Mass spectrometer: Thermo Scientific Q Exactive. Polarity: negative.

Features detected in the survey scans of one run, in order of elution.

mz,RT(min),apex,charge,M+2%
137.892,3.40,1.4e5,-,-
122.025,3.40,1.2e5,-,-
96.960,3.41,1.2e5,-,-
99.973,3.42,1.3e5,-,-
198.954,3.44,1.3e5,-,-
119.980,3.44,1.3e5,-,-
117.983,3.45,2.0e5,-,-
301.982,3.54,2.1e5,-,-
87.973,3.55,3.8e5,-,-
303.980,3.55,1.8e5,-,-
354.986,3.55,1.2e5,-,-
330.481,3.55,1.1e5,-,-
328.484,3.55,1.1e5,-,-
197.973,3.55,5.2e5,-,-
250.976,3.55,1.4e5,-,-
246.982,3.55,1.3e5,-,-
462.989,3.56,2.4e5,-,-
248.979,3.56,2.1e5,-,-
464.986,3.56,1.7e5,-,-
460.992,3.56,1.6e5,1,-
158.126,3.56,1.3e5,-,-
193.979,3.56,8.5e5,-,-
295.609,3.56,5.0e5,2,-
144.970,3.56,3.3e5,-,-
356.983,3.56,1.2e5,-,-
329.483,3.56,1.2e5,-,-
123.949,3.57,1.7e5,-,-
89.970,3.58,2.8e5,-,-
125.946,3.58,1.7e5,-,-
199.970,3.59,1.2e5,-,-
244.137,3.64,1.4e5,-,-
208.934,3.64,3.1e5,-,-
276.978,3.64,1.9e5,-,-
91.030,3.64,1.1e5,-,-
135.895,3.66,4.1e5,-,-
330.919,3.66,3.7e5,1,40
210.931,3.66,1.5e5,-,-
158.126,3.66,1.5e5,-,-
137.892,3.66,1.4e5,-,-
179.038,3.66,5.7e5,-,-
99.006,3.66,1.6e5,-,-
157.998,3.66,1.2e5,-,-
96.977,3.66,1.0e5,-,-
132.900,3.67,1.8e5,-,-
150.887,3.67,1.6e5,-,-
152.884,3.67,1.4e5,-,-
312.908,3.67,1.3e5,-,-
80.965,3.71,2.1e5,-,-
119.976,3.72,4.7e5,-,-
91.030,3.72,1.4e5,-,-
159.030,3.73,8.5e5,1,-
157.996,3.74,1.4e5,-,-
119.947,3.75,2.2e5,-,-
100.946,3.75,1.2e5,-,-
213.186,3.75,1.2e5,-,-
161.009,3.76,8.5e5,1,-
98.949,3.77,3.6e5,-,-
135.971,3.77,8.7e5,-,-
72.009,3.77,3.4e5,-,-
158.124,3.77,1.1e5,-,-
175.124,3.78,2.0e5,-,-
146.966,3.78,1.4e5,-,-
153.982,3.78,2.0e5,-,-
205.160,3.78,1.4e5,-,-
224.981,3.79,3.5e5,-,-
162.112,3.79,1.5e5,-,-
155.108,3.79,1.1e5,-,-
122.976,3.79,1.9e5,-,-
226.978,3.79,1.2e5,-,-
130.066,3.80,3.5e5,-,-
264.008,3.80,3.6e5,-,-
208.986,3.80,2.2e5,-,-
105.960,3.80,1.8e5,-,-
165.020,3.80,1.6e5,-,-
293.176,3.80,1.5e5,-,-
160.040,3.81,1.9e5,-,-
186.103,3.81,1.5e5,-,-
283.264,3.82,8.4e5,-,-
288.619,3.83,1.7e5,-,-
107.050,3.83,1.3e5,-,-
115.007,3.84,2.3e5,-,-
281.248,3.84,1.6e5,-,-
141.020,3.84,1.5e5,-,-
218.082,3.84,1.4e5,-,-
97.965,3.84,1.1e5,-,-
179.035,3.84,4.6e5,1,-
116.929,3.86,4.5e5,-,-
145.077,3.86,2.0e5,-,-
180.030,3.86,1.9e5,-,-
81.046,3.87,3.9e5,-,-
116.004,3.87,1.2e5,-,-
105.046,3.87,3.2e5,-,-
369.068,3.88,3.1e5,1,35
163.076,3.88,2.7e5,1,-
510.253,3.88,1.9e5,1,-
166.015,3.88,1.6e5,-,-
192.078,3.88,1.6e5,1,-
192.082,3.90,1.8e5,-,-
192.049,3.90,4.8e5,1,-
486.124,3.90,3.3e5,1,-
365.117,3.90,1.4e5,1,-
554.316,3.90,1.1e5,-,-
166.993,3.91,1.1e5,-,-
149.061,3.92,5.1e5,1,-
223.997,3.92,2.9e5,-,-
172.040,3.92,1.5e5,-,-
238.067,3.92,1.1e5,-,-
83.025,3.92,6.9e5,-,-
91.030,3.92,1.4e5,-,-
287.612,3.92,1.2e5,-,-
144.111,3.92,1.1e5,-,-
185.075,3.93,1.5e5,-,-
510.289,3.94,1.1e5,-,-
381.192,3.94,2.4e5,1,-
555.273,3.96,7.9e5,1,-
496.274,3.96,2.0e5,1,-
528.263,3.96,1.2e5,-,-
498.289,3.98,5.4e5,1,-
349.086,3.99,3.0e5,-,-
208.044,3.99,1.6e5,-,-
127.076,3.99,1.1e5,-,-
145.041,3.99,1.1e5,-,-
422.162,3.99,7.5e5,1,4
136.040,4.00,1.1e5,-,-
177.040,4.00,3.7e5,-,-
507.272,4.00,3.0e5,1,-
217.042,4.00,1.3e5,-,-
188.075,4.00,1.1e5,-,-
129.092,4.01,7.9e5,1,-
458.139,4.01,1.1e5,-,-
197.031,4.03,1.1e5,-,-
115.007,4.05,2.0e5,-,-
205.035,4.05,1.2e5,-,-
267.090,4.07,4.8e5,1,-
255.052,4.07,1.4e5,-,-
277.156,4.07,1.1e5,-,-
187.134,4.08,1.3e5,-,-
116.080,4.08,1.2e5,-,-
215.015,4.09,1.9e5,-,-
199.970,4.09,2.2e5,-,-
358.296,4.09,1.4e5,1,-
463.987,4.09,1.2e5,-,-
144.970,4.10,6.0e5,-,-
125.946,4.10,3.2e5,-,-
334.252,4.10,1.9e5,1,34
108.920,4.10,1.8e5,-,-
331.480,4.10,1.8e5,-,-
127.943,4.10,1.1e5,-,-
512.268,4.10,7.9e5,1,-
248.979,4.10,4.9e5,-,-
250.976,4.10,3.3e5,-,-
329.483,4.10,3.3e5,-,-
354.986,4.10,3.0e5,-,-
328.484,4.10,2.8e5,-,-
330.481,4.10,2.5e5,-,-
355.984,4.10,2.3e5,-,-
305.977,4.10,1.7e5,-,-
327.486,4.10,1.4e5,-,-
357.981,4.10,1.4e5,-,-
467.156,4.10,1.3e5,1,-
87.973,4.11,8.8e5,-,-
462.989,4.11,4.6e5,-,-
460.992,4.11,3.8e5,1,-
356.983,4.11,3.3e5,-,-
464.986,4.11,3.1e5,-,-
299.985,4.11,2.5e5,-,-
864.576,4.11,2.2e5,1,-
409.986,4.11,2.1e5,1,60
106.923,4.11,1.8e5,-,-
466.983,4.11,1.6e5,-,-
358.980,4.11,1.5e5,-,-
513.995,4.11,1.3e5,1,-
458.995,4.11,1.1e5,-,-
91.967,4.11,1.0e5,-,-
89.970,4.11,6.1e5,-,-
816.531,4.11,5.7e5,1,38
301.982,4.11,5.6e5,-,-
303.980,4.11,4.3e5,-,-
840.531,4.11,3.8e5,1,39
840.576,4.11,3.2e5,1,18
123.949,4.11,3.0e5,-,-
246.982,4.11,2.9e5,-,-
515.992,4.11,2.1e5,1,82
407.989,4.11,1.8e5,-,-
864.530,4.11,1.3e5,1,44
450.229,4.12,4.5e5,1,-
853.137,4.12,1.1e5,-,-
426.185,4.13,7.9e5,1,30
792.532,4.13,2.5e5,1,37
816.575,4.13,1.3e5,1,-
406.438,4.15,4.5e5,-,-
585.128,4.15,1.3e5,-,-
481.120,4.15,2.1e5,-,-
536.120,4.15,1.3e5,-,-
251.037,4.16,1.2e5,-,-
147.066,4.16,2.0e5,-,-
480.117,4.17,6.9e5,-,-
406.422,4.17,4.5e5,1,-
904.783,4.17,1.6e5,2,-
406.430,4.17,8.9e5,1,-
